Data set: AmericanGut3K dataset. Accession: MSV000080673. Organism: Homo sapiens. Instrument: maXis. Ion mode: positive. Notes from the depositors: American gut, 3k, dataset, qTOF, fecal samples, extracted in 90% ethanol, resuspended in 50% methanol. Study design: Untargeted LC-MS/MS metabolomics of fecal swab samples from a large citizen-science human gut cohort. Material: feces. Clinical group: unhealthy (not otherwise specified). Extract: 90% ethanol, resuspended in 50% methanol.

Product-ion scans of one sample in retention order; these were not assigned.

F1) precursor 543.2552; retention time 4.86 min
strong (>30%): 524.241 541.254 543.253
medium (5-30%): 135.119 225.183 352.180 389.249 452.238 490.294 525.246

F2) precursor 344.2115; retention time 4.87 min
strong (>30%): 344.213
medium (5-30%): 99.117 109.066 160.119 195.080 207.054 240.230 284.205 291.212 300.282

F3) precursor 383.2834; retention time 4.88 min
strong (>30%): 171.137
medium (5-30%): 172.141 365.256 366.257

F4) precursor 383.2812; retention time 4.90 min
strong (>30%): 171.137
medium (5-30%): 133.086 172.141 365.247
weak (<5%): 127.114 263.161 277.207 287.108 343.130 366.253

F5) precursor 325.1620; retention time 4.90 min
strong (>30%): 325.166
medium (5-30%): 77.006 81.070 98.982 195.025 207.048 207.217 218.097 265.141 323.157

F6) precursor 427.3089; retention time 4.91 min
strong (>30%): 171.138
medium (5-30%): 172.141 409.278
weak (<5%): 410.287

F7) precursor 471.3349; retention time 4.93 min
strong (>30%): 171.138
medium (5-30%): 172.141 453.306
weak (<5%): 471.334

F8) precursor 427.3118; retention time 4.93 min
strong (>30%): 171.138
medium (5-30%): 172.143 409.274
weak (<5%): 85.068 133.065 170.889 171.106 410.267

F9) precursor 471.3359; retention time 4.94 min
strong (>30%): 171.138
medium (5-30%): 172.141 453.305
weak (<5%): 454.305

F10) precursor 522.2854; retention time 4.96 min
strong (>30%): 519.315 520.318
medium (5-30%): 147.080 173.098 504.276 505.276
weak (<5%): 351.232

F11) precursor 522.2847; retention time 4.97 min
strong (>30%): 519.313 520.317
medium (5-30%): 147.081 351.231 369.242 504.274 505.276 522.285
weak (<5%): 173.095 333.220

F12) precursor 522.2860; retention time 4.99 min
strong (>30%): 369.241 519.313 520.319 522.286
medium (5-30%): 173.095 323.237 351.231 370.246 504.274 505.278

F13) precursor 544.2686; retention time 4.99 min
strong (>30%): 171.137
medium (5-30%): 89.058 133.087 172.142 177.112 544.263
weak (<5%): 229.160 526.261 541.356

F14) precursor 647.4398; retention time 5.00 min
strong (>30%): 171.138
medium (5-30%): 172.141 629.413 647.440
weak (<5%): 89.059 133.085

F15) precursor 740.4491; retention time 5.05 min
strong (>30%): 740.448
medium (5-30%): 595.323
weak (<5%): 172.145 227.273 269.155 344.136 387.177 596.325 679.314 731.728

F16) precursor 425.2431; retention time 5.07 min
strong (>30%): 172.142 423.189 425.239
medium (5-30%): 89.059 146.094 171.138 177.090 363.179 391.143 409.150

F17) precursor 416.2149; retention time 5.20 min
strong (>30%): 119.085
medium (5-30%): 120.087 135.080
weak (<5%): 129.056 136.086 416.216

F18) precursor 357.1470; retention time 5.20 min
strong (>30%): 357.147
medium (5-30%): 81.070 161.093 213.157 244.884 298.973 313.176 316.178 355.228 355.265

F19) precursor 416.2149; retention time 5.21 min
strong (>30%): 119.085
medium (5-30%): 120.090 135.082 147.064
weak (<5%): 131.053 136.082 281.144 340.259 409.163 414.197

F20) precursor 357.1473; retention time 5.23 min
strong (>30%): 357.148
medium (5-30%): 246.106 290.154 303.836 314.198 317.177 332.191 334.168 355.250
weak (<5%): 223.025

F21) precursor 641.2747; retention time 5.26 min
strong (>30%): 581.247 641.281
medium (5-30%): 171.114 199.146 303.764 395.441 521.233 582.266 638.289 639.289

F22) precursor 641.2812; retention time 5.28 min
strong (>30%): 579.281 581.254 639.296 641.281
medium (5-30%): 133.091 199.151 239.179 521.242 522.260 582.253

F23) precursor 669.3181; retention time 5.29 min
strong (>30%): 357.150
medium (5-30%): 179.065 251.166 336.166 351.181 358.153 376.151 423.170 622.029 655.300

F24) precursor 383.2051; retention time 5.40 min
strong (>30%): 383.204
medium (5-30%): 79.053 95.042 121.100 133.100 207.095 299.007 323.181 367.328 381.187

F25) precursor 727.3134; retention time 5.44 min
strong (>30%): 725.339 727.321
medium (5-30%): 168.103 169.102 197.146 291.272 403.280 607.263 665.315 667.308

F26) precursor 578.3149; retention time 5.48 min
strong (>30%): 159.120 321.211 399.224 401.230 441.251 449.242 461.258 501.270 521.272 576.336

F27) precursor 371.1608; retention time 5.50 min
strong (>30%): 371.164
medium (5-30%): 122.104 171.080 204.988 309.953 328.212 346.207 355.240 369.163 369.351

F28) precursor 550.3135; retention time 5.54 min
strong (>30%): 548.306 550.319
medium (5-30%): 249.860 372.173 433.231 447.251 457.197 532.302 547.342 547.775

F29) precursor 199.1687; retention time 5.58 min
strong (>30%): 199.171
medium (5-30%): 85.101 88.076 128.948 158.996 182.123 192.017 195.947

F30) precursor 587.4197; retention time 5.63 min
strong (>30%): 199.169
medium (5-30%): 89.058 133.085 200.174 569.389 570.394 587.418
weak (<5%): 177.114 584.281

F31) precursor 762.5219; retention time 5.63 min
strong (>30%): 199.169 762.527
medium (5-30%): 133.084 200.173 745.494
weak (<5%): 145.895 243.200 371.160 699.399 746.500

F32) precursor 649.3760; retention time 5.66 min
strong (>30%): 649.383
medium (5-30%): 93.065 145.101 221.138 403.202 495.227 533.282 587.302 591.376 646.427

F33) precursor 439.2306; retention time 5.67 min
strong (>30%): 177.162 379.213 437.250 439.233
medium (5-30%): 135.112 199.171 317.207 377.229 397.174 437.200

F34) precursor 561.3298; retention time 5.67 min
strong (>30%): 128.067 227.199 240.988 285.003 478.809 499.287 503.323 512.818 558.356 559.408

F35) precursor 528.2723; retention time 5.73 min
strong (>30%): 525.264 526.268 528.270
medium (5-30%): 122.102 136.127 346.210 411.166 465.239 467.253 511.383

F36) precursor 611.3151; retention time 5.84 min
strong (>30%): 491.255 551.281 609.321
medium (5-30%): 277.142 489.284 549.298 550.247 550.306 552.297 608.888

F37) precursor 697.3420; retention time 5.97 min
strong (>30%): 695.358 697.345
medium (5-30%): 101.058 117.090 217.138 395.266 457.254 575.314 577.296 637.313

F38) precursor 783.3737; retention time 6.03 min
strong (>30%): 779.382 781.409 783.384
medium (5-30%): 135.118 363.680 421.269 444.954 664.332 721.381 723.362

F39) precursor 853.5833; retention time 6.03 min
strong (>30%): 853.593
medium (5-30%): 89.056 144.115 229.141 279.150 673.871 733.354 793.405 849.653 850.566

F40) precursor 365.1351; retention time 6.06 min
strong (>30%): 365.139
medium (5-30%): 129.091 174.124 195.116 199.168 306.211
weak (<5%): 283.200 285.179 363.182

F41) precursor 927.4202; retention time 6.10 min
strong (>30%): 927.425
medium (5-30%): 235.051 305.230 567.302 627.315 807.379 867.407 868.409 925.435 925.552

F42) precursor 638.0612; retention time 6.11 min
strong (>30%): 89.058 133.086 144.076 146.092 177.113 309.047 355.227 636.079 636.406 638.065

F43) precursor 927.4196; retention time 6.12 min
strong (>30%): 925.442 927.420
medium (5-30%): 365.249 691.920 806.400 807.389 867.350 867.433 923.572 925.547

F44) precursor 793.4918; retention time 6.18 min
strong (>30%): 791.000 791.501
medium (5-30%): 89.058 133.087 177.111 227.204 247.206 451.228 750.429 782.487

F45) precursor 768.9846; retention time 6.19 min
strong (>30%): 89.059 133.085 227.204 766.505 767.011 768.985
medium (5-30%): 177.110 221.137 247.204 265.169

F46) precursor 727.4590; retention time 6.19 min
strong (>30%): 133.085 227.201 724.958 725.461
medium (5-30%): 89.059 177.112 221.139 247.206 291.232 716.950

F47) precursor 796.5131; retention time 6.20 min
strong (>30%): 796.513
medium (5-30%): 793.477 793.979 794.482
weak (<5%): 89.059 133.085 177.112 228.204 792.564 794.980

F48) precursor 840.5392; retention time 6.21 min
strong (>30%): 840.539
medium (5-30%): 837.504 838.004
weak (<5%): 227.201 228.203 639.356 836.588 838.505 839.005

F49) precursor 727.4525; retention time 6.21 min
strong (>30%): 227.201
medium (5-30%): 89.059 133.085 177.112 221.140 228.204 291.230 724.961 725.462
weak (<5%): 124.081

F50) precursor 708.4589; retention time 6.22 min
strong (>30%): 708.460
medium (5-30%): 705.424 705.926 706.427
weak (<5%): 133.086 227.199 507.278 706.932

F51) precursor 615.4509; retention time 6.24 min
strong (>30%): 227.201
medium (5-30%): 89.059 133.084 228.204 597.422 615.450
weak (<5%): 598.426

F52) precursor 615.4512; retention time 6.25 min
strong (>30%): 227.201
medium (5-30%): 89.059 133.086 228.204 597.422 598.425 615.451
weak (<5%): 177.112

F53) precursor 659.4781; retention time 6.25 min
strong (>30%): 227.201
medium (5-30%): 89.059 133.085 228.204 641.449 659.478
weak (<5%): 642.450

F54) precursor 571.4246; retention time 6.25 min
strong (>30%): 227.201
medium (5-30%): 133.086 228.204 553.394 554.398 571.423
weak (<5%): 89.059

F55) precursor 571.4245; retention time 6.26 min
strong (>30%): 227.201
medium (5-30%): 133.086 228.204 553.395 554.399 571.424
weak (<5%): 89.059

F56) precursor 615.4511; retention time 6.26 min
strong (>30%): 227.201
medium (5-30%): 89.059 133.086 228.204 597.421 598.424 615.449
weak (<5%): 177.112

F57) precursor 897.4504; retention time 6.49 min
strong (>30%): 895.463 897.456
medium (5-30%): 226.175 535.341 657.362 718.402 775.434 777.407 837.422 838.443

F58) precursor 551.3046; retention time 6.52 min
strong (>30%): 515.292 533.299 534.302
medium (5-30%): 177.113 434.257 471.302 487.295 491.300 516.292 535.311

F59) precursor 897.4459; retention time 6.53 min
strong (>30%): 897.450
medium (5-30%): 199.149 657.365 717.377 777.397 835.451 837.418 838.429 895.461 895.534

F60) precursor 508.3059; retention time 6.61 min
strong (>30%): 508.308
medium (5-30%): 171.068 177.114 247.158 285.072 307.242 309.256 319.236 355.258 356.267

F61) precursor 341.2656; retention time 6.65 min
strong (>30%): 341.268
medium (5-30%): 91.052 98.103 324.070
weak (<5%): 83.083 201.167 307.189

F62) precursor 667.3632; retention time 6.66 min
strong (>30%): 547.322 607.350 665.391 667.367
medium (5-30%): 255.233 367.262 427.277 487.313 548.332 663.454

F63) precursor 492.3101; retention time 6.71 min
strong (>30%): 135.114 233.230 375.252 435.260
medium (5-30%): 121.100 147.130 163.149 217.160 397.222 411.232

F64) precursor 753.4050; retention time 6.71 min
strong (>30%): 751.428 753.407
medium (5-30%): 133.085 453.296 513.319 573.335 633.341 693.385 694.401 751.521

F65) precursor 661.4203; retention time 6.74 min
strong (>30%): 661.420
medium (5-30%): 87.041 89.058 117.091 133.083 144.077 177.115 585.369 586.362 605.374

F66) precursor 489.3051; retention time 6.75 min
strong (>30%): 255.232 487.357 489.304
medium (5-30%): 95.083 135.118 149.133 177.111 256.241 413.287 486.295

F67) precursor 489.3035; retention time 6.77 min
strong (>30%): 255.238 487.363 489.308
medium (5-30%): 89.064 166.088 177.162 211.206 233.231 256.232 413.286

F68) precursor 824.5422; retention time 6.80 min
strong (>30%): 824.543
weak (<5%): 255.232 256.235 595.329 820.588 821.577

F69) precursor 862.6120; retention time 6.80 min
strong (>30%): 255.232 862.610
medium (5-30%): 89.060 133.085 177.113 256.235

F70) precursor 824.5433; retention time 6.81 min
strong (>30%): 824.544
weak (<5%): 255.232 256.236 820.594

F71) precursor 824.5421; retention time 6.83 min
strong (>30%): 824.544
weak (<5%): 255.231 256.234 257.238 389.333 595.337 596.331 820.584 821.609 822.680

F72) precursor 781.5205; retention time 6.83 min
strong (>30%): 779.514
medium (5-30%): 781.522

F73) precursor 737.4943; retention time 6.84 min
strong (>30%): 735.487
medium (5-30%): 737.492

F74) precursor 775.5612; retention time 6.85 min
strong (>30%): 255.232
medium (5-30%): 89.059 256.235 757.533 775.557
weak (<5%): 133.086 177.113

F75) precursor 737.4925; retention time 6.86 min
strong (>30%): 735.487
medium (5-30%): 737.493

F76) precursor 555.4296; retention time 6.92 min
strong (>30%): 255.232
medium (5-30%): 256.236 537.399 538.404 555.428
weak (<5%): 133.084

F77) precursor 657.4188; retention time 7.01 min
strong (>30%): 657.418
medium (5-30%): 134.109 185.154 199.132 215.128 237.182 503.283 515.305 519.291 637.744

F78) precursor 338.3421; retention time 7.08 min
strong (>30%): 81.074 85.099 128.108 142.121 170.152 223.159 269.267 296.297 321.321 322.344

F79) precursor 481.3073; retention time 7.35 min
strong (>30%): 283.265 481.309
medium (5-30%): 133.081 177.116 284.262
weak (<5%): 89.059 210.118 239.236 310.207 479.344

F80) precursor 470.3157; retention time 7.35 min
strong (>30%): 283.263
medium (5-30%): 81.071 89.058 90.064 121.064 135.116 149.135 284.263 329.212 470.320

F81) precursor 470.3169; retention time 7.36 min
strong (>30%): 283.263 470.315
medium (5-30%): 195.125 232.133 239.237 283.204 284.268 285.277 291.187 351.200

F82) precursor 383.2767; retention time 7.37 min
strong (>30%): 383.276
medium (5-30%): 87.041 89.059 111.119 137.130 179.189 201.158 245.236 261.255 378.207

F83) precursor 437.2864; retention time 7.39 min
strong (>30%): 98.983 437.282
medium (5-30%): 117.000 153.082 184.108 283.254 284.268 291.233 302.695 377.268

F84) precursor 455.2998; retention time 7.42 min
strong (>30%): 455.300
medium (5-30%): 111.079 135.117 166.088 200.016 278.230 355.976 393.281 452.383 453.181

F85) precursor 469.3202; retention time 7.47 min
strong (>30%): 188.073 205.102 206.108 249.222 309.279 351.212 407.218 466.536 467.347 467.537

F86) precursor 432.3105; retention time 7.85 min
strong (>30%): 98.983 432.311
medium (5-30%): 113.128 122.113 147.098 165.092 204.066 262.261 280.293 290.168

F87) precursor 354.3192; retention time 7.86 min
strong (>30%): 331.300 354.316
medium (5-30%): 107.050 117.071 127.094 145.105 147.086 313.299 332.307 349.293

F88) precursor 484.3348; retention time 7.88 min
strong (>30%): 311.294
medium (5-30%): 121.103 147.818 263.196 267.278 312.264 312.300 424.888 472.682 481.357

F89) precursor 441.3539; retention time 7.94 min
strong (>30%): 441.358
medium (5-30%): 100.989 128.063 131.074 169.165 264.288 267.262 311.288 380.219 438.508

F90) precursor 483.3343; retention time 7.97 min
strong (>30%): 483.328
medium (5-30%): 83.081 87.081 101.058 167.177 184.170 242.292 335.061 381.714 386.975

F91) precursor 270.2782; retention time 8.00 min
strong (>30%): 270.281
medium (5-30%): 85.099 101.097 149.138 184.128 228.179
weak (<5%): 93.067

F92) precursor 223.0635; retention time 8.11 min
strong (>30%): 191.004 207.035 209.016 223.062
medium (5-30%): 137.965 144.067 155.978 172.014 191.999 200.973

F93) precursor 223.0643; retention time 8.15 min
strong (>30%): 198.973 200.969 209.013 223.061
medium (5-30%): 137.966 155.972 164.144 200.940 205.181 207.031

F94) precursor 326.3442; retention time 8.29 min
strong (>30%): 326.340
medium (5-30%): 77.003 141.091 180.064 267.267 310.317 320.806
weak (<5%): 263.237 324.342

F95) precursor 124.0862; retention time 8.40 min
strong (>30%): 124.087
weak (<5%): 123.080

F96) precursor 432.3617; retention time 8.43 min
strong (>30%): 98.984
medium (5-30%): 85.099 116.993 157.119 165.088 173.095 194.997 198.990 367.185
weak (<5%): 219.136

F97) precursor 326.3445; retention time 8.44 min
strong (>30%): 326.341
medium (5-30%): 85.102 97.101 161.085 282.279 284.295 285.298 324.244
weak (<5%): 139.073 324.327

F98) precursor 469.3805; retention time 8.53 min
strong (>30%): 469.386
medium (5-30%): 348.978 437.235 466.534 467.322 467.551
weak (<5%): 128.965 177.113 205.162 467.251

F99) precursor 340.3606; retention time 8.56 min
strong (>30%): 340.357
medium (5-30%): 338.340
weak (<5%): 95.088 97.095 119.085 184.175 203.180 211.210 239.100 322.318

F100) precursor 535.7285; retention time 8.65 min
strong (>30%): 117.091 282.277 299.306
medium (5-30%): 81.031 108.085 146.115 175.134 215.140 244.166 281.296

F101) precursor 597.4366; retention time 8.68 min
strong (>30%): 597.434
medium (5-30%): 87.043 173.153 214.153
weak (<5%): 81.033 117.090 233.170 283.265 327.334 594.588

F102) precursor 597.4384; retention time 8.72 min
strong (>30%): 597.433
medium (5-30%): 86.058 87.043 108.086 115.075 117.056 117.091 160.118 175.134 310.309

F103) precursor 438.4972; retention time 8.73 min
strong (>30%): 98.983 438.503
medium (5-30%): 87.042 99.987 100.988 116.993 117.067 227.049 267.173 295.137

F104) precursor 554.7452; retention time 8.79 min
strong (>30%): 117.090 175.132 186.123 215.148 233.179 273.183
medium (5-30%): 81.031 99.079 157.121 244.173

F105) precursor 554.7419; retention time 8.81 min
strong (>30%): 99.080 117.090 137.105 175.133 186.123 215.145 233.174
medium (5-30%): 87.044 146.115 244.171

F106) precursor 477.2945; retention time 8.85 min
strong (>30%): 98.982 365.170
medium (5-30%): 253.050 267.171 309.110 366.159 421.232 435.362 436.362 439.245

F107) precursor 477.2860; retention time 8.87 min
strong (>30%): 98.984
medium (5-30%): 116.995 136.040 365.169 419.243 421.230 435.361 436.362 475.290 475.400

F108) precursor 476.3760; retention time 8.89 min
strong (>30%): 98.982 267.175 476.370
medium (5-30%): 116.996 136.041 154.046 253.037 268.178 365.163 435.351

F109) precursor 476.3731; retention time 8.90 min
strong (>30%): 98.983 476.375
medium (5-30%): 97.100 99.117 136.039 137.043 267.176 363.171 365.168 435.356

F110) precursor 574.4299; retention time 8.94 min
strong (>30%): 81.029 117.090 157.106 175.135 186.124 215.142 233.173 244.167
medium (5-30%): 146.113 291.212

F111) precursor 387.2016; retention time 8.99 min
strong (>30%): 387.198
medium (5-30%): 98.969 105.060 150.138 227.042 339.346 340.282 341.198 356.073 385.255

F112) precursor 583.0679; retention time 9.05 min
strong (>30%): 81.030 117.090 165.089 175.131 215.147 233.174 273.184 419.118 558.007 579.542

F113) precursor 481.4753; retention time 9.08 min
strong (>30%): 98.984 225.233 226.219 282.279 481.472
medium (5-30%): 133.087 227.217 281.299 299.307 479.271

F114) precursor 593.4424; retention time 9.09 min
strong (>30%): 81.031 117.090 310.310
medium (5-30%): 115.079 175.133 215.155 476.837 590.063 590.408 590.732

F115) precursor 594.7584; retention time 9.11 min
strong (>30%): 81.030 87.042 117.090 175.134 186.123 233.177 273.184 291.217
medium (5-30%): 215.148 310.310

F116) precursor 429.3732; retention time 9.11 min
strong (>30%): 427.307 429.368
medium (5-30%): 151.072 167.070 177.093 189.167 205.129 345.284 381.036 426.472

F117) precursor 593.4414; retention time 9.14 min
strong (>30%): 117.091 175.132
medium (5-30%): 81.033 87.043 186.124 215.146 233.172 244.164 273.186 310.310

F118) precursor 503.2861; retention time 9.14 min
strong (>30%): 503.280
medium (5-30%): 109.101 175.131 222.022 299.145 316.154 462.919 500.362 501.341 501.385
